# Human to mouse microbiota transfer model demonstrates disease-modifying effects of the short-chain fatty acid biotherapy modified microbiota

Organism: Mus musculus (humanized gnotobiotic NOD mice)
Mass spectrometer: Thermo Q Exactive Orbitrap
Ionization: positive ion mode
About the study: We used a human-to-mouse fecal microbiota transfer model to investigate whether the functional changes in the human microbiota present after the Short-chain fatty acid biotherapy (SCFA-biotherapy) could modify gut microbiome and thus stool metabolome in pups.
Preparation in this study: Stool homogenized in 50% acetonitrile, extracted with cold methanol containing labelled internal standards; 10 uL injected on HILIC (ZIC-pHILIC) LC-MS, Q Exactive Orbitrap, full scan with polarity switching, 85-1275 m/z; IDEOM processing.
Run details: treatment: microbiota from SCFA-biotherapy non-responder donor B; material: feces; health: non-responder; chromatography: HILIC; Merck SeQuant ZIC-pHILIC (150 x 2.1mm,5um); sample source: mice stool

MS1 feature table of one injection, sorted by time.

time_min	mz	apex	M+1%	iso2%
15.74	246.1090	1.1e6	-	-
15.74	309.1815	1.1e6	-	-
15.75	445.1935	5.3e6	-	-
15.75	254.1241	3.3e6	-	-
15.75	273.0610	1.8e6	-	-
15.75	352.1819	1.1e6	-	-
15.75	310.1503	1.1e6	-	-
15.77	360.1763	5.5e6	18	-
15.77	398.1331	4.4e6	-	-
15.80	389.1182	2.1e6	-	-
15.80	300.1923	1.3e6	-	-
15.81	168.0789	1.7e6	-	-
15.81	317.1620	1.3e6	-	-
15.81	406.1462	1.1e6	-	-
15.81	268.1038	1.1e6	-	-
15.83	269.1864	2.8e6	18	-
15.83	452.2408	1.1e6	-	-
15.84	324.1496	1.4e6	-	-
15.84	479.2514	1.1e6	-	-
15.86	177.1069	5.2e6	15	-
15.86	298.1039	5.0e6	-	-
15.86	399.1444	3.0e6	-	-
15.86	198.0856	2.3e6	-	-
15.86	367.1141	2.2e6	21	-
15.86	444.2212	1.5e6	-	-
15.86	347.1932	1.3e6	-	-
15.86	222.6143	1.2e6	-	-
15.87	244.1661	3.2e6	-	-
15.87	127.0687	2.6e6	-	-
15.87	312.1559	1.5e6	-	-
15.87	230.0777	1.3e6	-	-
15.87	144.1023	1.3e6	-	-
15.89	233.1251	3.0e6	-	-
15.91	113.0711	1.5e6	-	-
15.91	209.1403	1.3e6	-	-
15.91	312.1623	1.2e6	-	-
15.91	354.1665	1.1e6	-	-
15.92	324.1919	1.8e6	-	-
15.92	232.0822	1.6e6	-	-
15.92	296.1616	1.6e6	-	-
15.94	339.1546	2.5e6	31	-
15.95	275.1726	3.0e6	-	-
15.95	303.1800	1.7e6	-	-
15.95	110.0572	1.1e6	-	-
15.97	452.1765	1.9e6	-	-
15.97	486.1824	1.6e6	-	-
15.98	434.2153	2.5e6	37	-
15.98	295.1506	1.2e6	-	-
16.00	305.1709	1.1e6	-	-
16.01	366.1302	2.1e6	33	-
16.01	418.2034	1.4e6	-	-
16.01	132.1023	1.3e6	-	-
16.03	319.1624	2.9e6	24	-
16.03	365.1060	2.9e6	-	-
16.03	393.1864	2.1e6	-	-
16.03	368.1816	1.3e6	-	-
16.03	209.6066	1.2e6	-	-
16.03	278.1869	1.1e6	-	-
16.03	203.1397	1.1e6	-	-
16.03	429.2472	1.1e6	-	-
16.04	472.2085	5.4e6	33	-
16.04	260.1362	1.5e6	-	-
16.04	390.1997	1.3e6	-	-
16.06	132.0659	1.9e6	-	-
16.06	266.1870	1.6e6	-	-
16.06	307.1502	1.2e6	-	-
16.07	233.1502	5.2e6	15	-
16.09	271.1287	3.1e6	-	-
16.09	428.2479	2.4e6	-	-
16.09	200.6013	1.3e6	-	-
16.09	273.1193	1.3e6	-	-
16.09	253.1189	1.1e6	-	-
16.11	343.1734	1.7e6	-	-
16.11	335.1577	1.6e6	27	-
16.11	285.1440	1.4e6	-	-
16.11	428.1771	1.3e6	-	-
16.11	295.1658	1.1e6	-	-
16.12	351.1764	4.7e6	-	-
16.12	492.1940	2.2e6	-	-
16.12	307.0962	2.2e6	19	-
16.12	310.1768	1.8e6	-	-
16.12	375.2238	1.3e6	-	-
16.14	286.1766	2.9e6	23	-
16.14	314.1842	2.1e6	-	-
16.14	364.1878	1.5e6	-	-
16.14	295.1047	1.2e6	-	-
16.15	417.1865	4.5e6	28	-
16.15	311.0745	1.1e6	-	-
16.18	220.1190	1.9e6	-	-
16.18	389.1330	1.1e6	-	-
16.20	407.2294	3.1e6	21	-
16.20	291.1543	2.9e6	-	-
16.20	261.1447	2.7e6	-	-
16.20	515.2730	1.4e6	-	-
16.20	399.1763	1.4e6	41	-
16.21	338.1834	4.7e6	20	-
16.21	463.2040	3.0e6	-	-
16.23	98.0602	2.4e6	-	-
16.24	361.1584	3.5e6	22	-
16.26	204.0985	4.9e6	-	-
16.26	382.0833	1.7e6	-	-
16.26	318.2028	1.2e6	-	-
16.26	436.2299	1.1e6	-	-
16.27	334.1613	2.8e6	-	-
16.27	261.1566	2.4e6	-	-
16.29	289.1642	2.5e6	-	-
16.31	197.0985	4.0e6	20	-
16.31	456.2136	2.6e6	-	-
16.31	239.1506	1.5e6	-	-
16.32	404.2150	3.2e6	-	-
16.32	358.2096	1.5e6	-	-
16.34	232.1661	1.9e6	-	-
16.34	395.2025	1.3e6	-	-
16.35	285.1569	1.5e6	-	-
16.37	262.1518	3.8e6	-	-
16.37	271.1411	3.6e6	-	-
16.37	264.0719	2.9e6	-	-
16.37	435.1965	2.9e6	-	-
16.37	172.0722	1.6e6	-	-
16.37	290.1469	1.2e6	-	-
16.38	234.1454	2.6e6	-	-
16.41	300.0958	2.1e6	-	-
16.41	267.1349	2.0e6	-	-
16.41	309.1661	1.6e6	-	-
16.43	304.1621	3.6e6	-	-
16.43	192.1389	1.5e6	-	-
16.44	317.1467	1.6e6	-	-
16.44	402.2025	1.5e6	-	-
16.46	416.2157	2.0e6	-	-
16.46	258.1452	2.0e6	-	-
16.46	150.0184	2.0e6	-	-
16.46	289.1504	1.1e6	-	-
16.46	169.0269	1.1e6	-	-
16.46	293.1498	1.1e6	-	-
16.47	247.0031	3.7e6	14	-
16.47	261.0489	2.0e6	-	-
16.47	462.2109	1.2e6	-	-
16.47	296.1345	1.2e6	-	-
16.49	190.0116	5.0e6	10	-
16.49	185.0562	4.3e6	9	-
16.49	288.0297	3.2e6	-	-
16.49	329.0980	3.1e6	18	-
16.49	321.1787	1.9e6	-	-
16.49	274.1278	1.9e6	-	-
16.49	140.0345	1.7e6	-	-
16.49	311.0743	1.6e6	-	-
16.49	325.1607	1.4e6	-	-
16.49	168.0490	1.3e6	-	-
16.49	297.2179	1.1e6	-	-
16.50	278.0875	1.6e6	-	-
16.50	532.2712	1.6e6	-	-
16.52	168.0145	2.2e6	-	-
16.52	265.0136	1.9e6	-	-
16.52	207.9833	1.8e6	-	-
16.52	262.0498	1.7e6	-	-
16.52	359.1811	1.4e6	-	-
16.53	276.1552	3.0e6	-	-
16.53	122.0236	2.6e6	-	-
16.53	301.1164	1.6e6	-	-
16.55	253.1190	1.6e6	-	-
16.57	335.1010	2.9e6	-	-
16.57	168.0535	2.1e6	-	-
16.57	360.1671	1.7e6	-	-
16.57	168.0018	1.6e6	-	-
16.57	268.1396	1.5e6	-	-
16.58	377.1546	2.0e6	-	-
16.58	327.1549	1.5e6	-	-
16.58	272.0883	1.1e6	-	-
16.58	192.1239	1.1e6	-	-
16.60	305.1471	1.1e6	-	-
16.61	296.1973	3.5e6	-	-
16.61	204.1347	2.6e6	-	-
16.61	491.3001	2.4e6	25	-
16.63	372.1143	1.6e6	-	-
16.63	174.1129	1.6e6	-	-
16.64	329.1569	2.5e6	-	-
16.64	168.0570	1.3e6	-	-
16.64	405.1880	1.1e6	-	-
16.66	94.9297	4.4e6	-	-
16.66	168.0058	1.4e6	-	-
16.66	279.2070	1.4e6	-	-
16.66	178.8740	1.1e6	-	-
16.67	246.1274	2.9e6	-	-
16.69	160.9018	2.9e6	-	-
16.69	350.1459	2.8e6	-	-
16.69	393.2140	2.7e6	27	-
16.69	471.2195	1.7e6	-	-
16.69	344.1816	1.6e6	-	-
16.69	436.2072	1.2e6	-	-
16.70	413.2294	1.9e6	-	-
16.73	523.2065	1.9e6	-	-
16.75	308.1710	5.5e6	-	-
16.75	501.2064	1.1e6	-	-
16.76	130.0866	1.1e6	-	-
16.78	94.9297	3.9e6	-	-
16.78	146.1655	3.2e6	-	-
16.79	132.1022	3.1e6	-	-
16.79	310.1767	1.8e6	-	-
16.79	717.4679	1.3e6	43	-
16.79	373.2090	1.2e6	-	-
16.79	205.1191	1.1e6	-	-
16.81	403.2557	1.6e6	-	-
16.82	176.8758	4.4e6	-	-
16.82	287.1009	2.0e6	-	-
16.82	187.1082	1.3e6	-	-
16.84	257.0903	5.2e6	-	-
16.84	543.1334	4.5e6	25	14
16.84	364.1011	1.8e6	-	-
16.84	385.1852	1.1e6	-	-
16.86	337.1724	3.5e6	-	-
16.86	285.0965	1.3e6	-	-
16.87	160.1337	1.5e6	-	-
16.87	258.1453	1.3e6	-	-
16.89	347.2294	3.8e6	16	-
16.90	359.1671	1.4e6	-	-
16.92	469.2664	1.1e6	-	-
16.93	563.2299	1.4e6	-	-
16.95	272.6587	4.0e6	-	-
16.95	216.1712	2.1e6	-	-
16.95	388.2091	1.3e6	-	-
16.96	326.0495	3.0e6	-	-
16.96	389.1908	1.3e6	-	-
16.96	437.2406	1.1e6	-	-
16.98	308.1281	3.5e6	15	-
16.98	255.1707	3.4e6	17	-
16.98	227.1144	2.0e6	-	-
16.98	420.1969	1.4e6	-	-
16.99	346.0840	1.7e6	16	-
16.99	309.0869	1.4e6	-	-
17.01	273.1592	1.6e6	-	-
17.01	546.2040	1.1e6	-	-
17.04	233.1505	1.8e6	-	-
17.05	584.1596	4.2e6	22	-
17.05	279.1557	3.1e6	-	-
17.05	449.2402	2.5e6	23	-
17.05	654.2456	2.2e6	-	-
17.07	399.2254	3.6e6	21	-
17.08	485.8193	1.6e6	-	-
17.08	362.1701	1.3e6	-	-
17.08	235.1291	1.2e6	-	-
17.10	345.1642	2.0e6	-	-
17.10	218.1253	1.5e6	-	-
17.10	675.1741	1.2e6	-	-
17.11	516.2050	1.7e6	27	-
17.11	371.1817	1.4e6	-	-
17.13	338.1745	1.1e6	28	-
17.16	491.2485	1.5e6	34	-
17.18	684.2561	4.4e6	35	-
17.18	544.3102	2.7e6	-	-
17.18	453.2061	2.7e6	-	-
17.18	391.1825	2.4e6	-	-
17.18	369.1785	1.7e6	-	-
17.18	705.1853	1.7e6	-	-
17.18	279.6871	1.3e6	-	-
17.18	216.6142	1.0e6	-	-
17.21	490.1804	1.7e6	-	-
17.27	816.2987	2.2e6	-	-
17.28	978.3519	1.5e6	53	-
17.28	484.2302	1.1e6	-	-
17.30	222.1089	3.5e6	-	-
17.30	352.1145	2.0e6	-	-
17.30	435.2267	1.3e6	-	-
17.31	846.3089	2.7e6	39	16
17.33	344.1561	2.6e6	-	-
17.36	160.0761	1.1e6	-	-
17.38	277.1516	3.3e6	-	-
17.39	365.1675	3.0e6	20	-
17.39	425.2139	2.1e6	17	-
17.41	176.1286	1.3e6	-	-
17.44	422.1704	3.2e6	-	-
17.44	162.0765	2.6e6	-	-
17.44	326.1442	1.4e6	-	-
17.44	386.1909	1.3e6	34	-
17.45	400.2080	3.5e6	-	-
17.45	313.1394	1.2e6	-	-
17.47	160.0972	4.3e6	-	-
17.47	347.1222	3.7e6	18	-
17.47	277.1763	3.4e6	-	-
17.47	317.1473	1.4e6	-	-
17.48	329.1566	2.2e6	19	-
17.48	367.1447	2.2e6	-	-
17.48	331.1477	1.7e6	-	-
17.50	299.1723	2.8e6	-	-
17.53	383.1238	3.9e6	19	12
17.53	346.1766	3.4e6	-	-
17.53	1008.3626	1.9e6	-	-
17.53	198.1131	1.4e6	-	-
17.53	327.1547	1.4e6	-	-
17.56	224.1134	3.9e6	11	-
17.56	200.0560	1.3e6	-	-
17.59	178.1079	2.2e6	-	-
17.62	660.2460	1.5e6	68	-
17.64	390.1997	3.5e6	22	-
17.64	430.2204	1.1e6	-	-
17.67	243.0747	2.5e6	-	-
17.67	227.1009	1.6e6	-	-
17.71	359.2177	2.1e6	-	-
17.71	438.2086	1.3e6	42	-
17.76	388.1836	1.1e6	-	-
17.77	741.2722	1.7e6	-	-
17.77	675.2508	1.1e6	-	-
17.81	391.1834	2.1e6	-	-
17.82	276.1195	5.3e6	-	-
17.82	359.1674	1.1e6	-	-
17.85	307.1615	1.1e6	-	-
17.90	228.6143	2.5e6	-	-
17.90	379.1834	1.4e6	-	-
17.91	148.1550	2.3e6	-	-
17.91	295.2019	2.2e6	-	-
17.91	756.2769	1.6e6	59	-
17.95	348.1926	2.7e6	-	-
17.95	171.1132	2.0e6	-	-
17.95	148.1168	1.4e6	-	-
17.99	249.1448	1.7e6	-	-
18.02	276.1959	1.7e6	-	-
18.02	166.1231	1.7e6	-	-
18.02	290.1459	1.1e6	-	-
18.04	351.1765	5.1e6	25	20
18.04	381.1868	1.5e6	-	-
18.04	147.1131	1.4e6	-	-
18.04	148.1823	1.4e6	-	-
18.04	200.1288	1.2e6	-	-
18.05	376.1835	1.2e6	-	-
18.07	335.1595	1.7e6	-	-
18.07	172.0972	1.2e6	-	-
18.09	149.1310	2.7e6	-	-
18.09	190.1078	1.6e6	-	-
18.10	254.1503	4.2e6	17	-
18.10	307.1771	2.2e6	-	-
18.10	191.1031	2.0e6	-	-
18.12	116.0820	4.3e6	-	-
18.13	220.1548	5.0e6	16	-
18.15	324.6795	2.2e6	-	-
18.16	263.1606	3.4e6	-	-
18.16	148.0882	1.3e6	-	-
18.18	148.1127	3.9e6	-	-
18.18	148.1432	3.9e6	-	-
18.18	148.1567	2.9e6	-	-
18.18	148.1494	2.5e6	-	-
18.18	150.1376	2.4e6	-	-
18.18	164.0921	1.1e6	-	-
18.19	323.1970	2.9e6	-	-
18.24	349.1756	1.7e6	-	-
18.26	383.1234	2.0e6	-	-
18.26	396.1869	1.5e6	-	-
18.26	234.1129	1.2e6	-	-
18.27	338.1757	3.1e6	-	-
18.27	246.2236	1.1e6	-	-
18.29	290.1724	5.1e6	-	-
18.29	343.1866	1.1e6	-	-
18.30	269.1502	1.3e6	-	-
18.32	425.2143	1.5e6	-	-
18.32	304.1183	1.1e6	-	-
18.35	306.1342	2.4e6	-	-
18.35	152.1074	1.5e6	-	-
18.35	475.3262	1.3e6	-	-
18.35	231.1708	1.1e6	-	-
18.37	308.1496	1.9e6	-	-
18.38	323.1603	2.2e6	-	-
18.38	229.1552	2.0e6	-	-
18.46	433.2037	1.1e6	-	-
18.48	307.6636	1.4e6	-	-
18.49	245.1561	2.1e6	-	-
18.49	372.1921	1.3e6	-	-
18.49	325.2126	1.1e6	-	-
18.51	331.1849	1.1e6	-	-
18.52	280.1766	1.9e6	-	-
18.54	202.1555	1.1e6	-	-
18.55	238.1555	2.6e6	-	-
18.60	330.1818	4.7e6	-	-
18.60	393.2025	2.1e6	-	-
18.60	211.1446	1.6e6	-	-
18.62	376.2166	1.7e6	-	-
18.62	228.1800	1.4e6	-	-
18.65	395.2014	1.1e6	-	-
18.68	251.1762	1.4e6	-	-
18.70	311.1602	1.4e6	-	-
18.71	369.1296	1.7e6	24	-
18.71	292.2024	1.1e6	-	-
18.73	293.1712	4.4e6	-	-
18.73	118.0865	1.8e6	-	-
18.73	199.1196	1.3e6	-	-
18.73	280.2021	1.1e6	-	-
18.80	160.1449	1.8e6	-	-
18.84	106.0864	3.7e6	-	-
18.91	143.1182	2.0e6	-	-
18.91	277.1771	1.1e6	-	-
18.94	279.1708	1.7e6	-	-
18.99	116.0708	2.5e6	-	-
19.01	126.0916	1.0e6	-	-
19.02	193.1342	2.1e6	-	-
19.05	281.1864	3.7e6	-	-
19.07	241.1552	3.7e6	-	-
19.07	309.1452	2.4e6	-	-
19.08	290.1388	1.1e6	-	-
19.14	144.9825	1.3e6	-	-
19.18	137.1076	1.3e6	-	-
19.21	311.1969	2.6e6	-	-
19.22	345.2023	2.8e6	-	-
19.22	383.1239	1.6e6	-	-
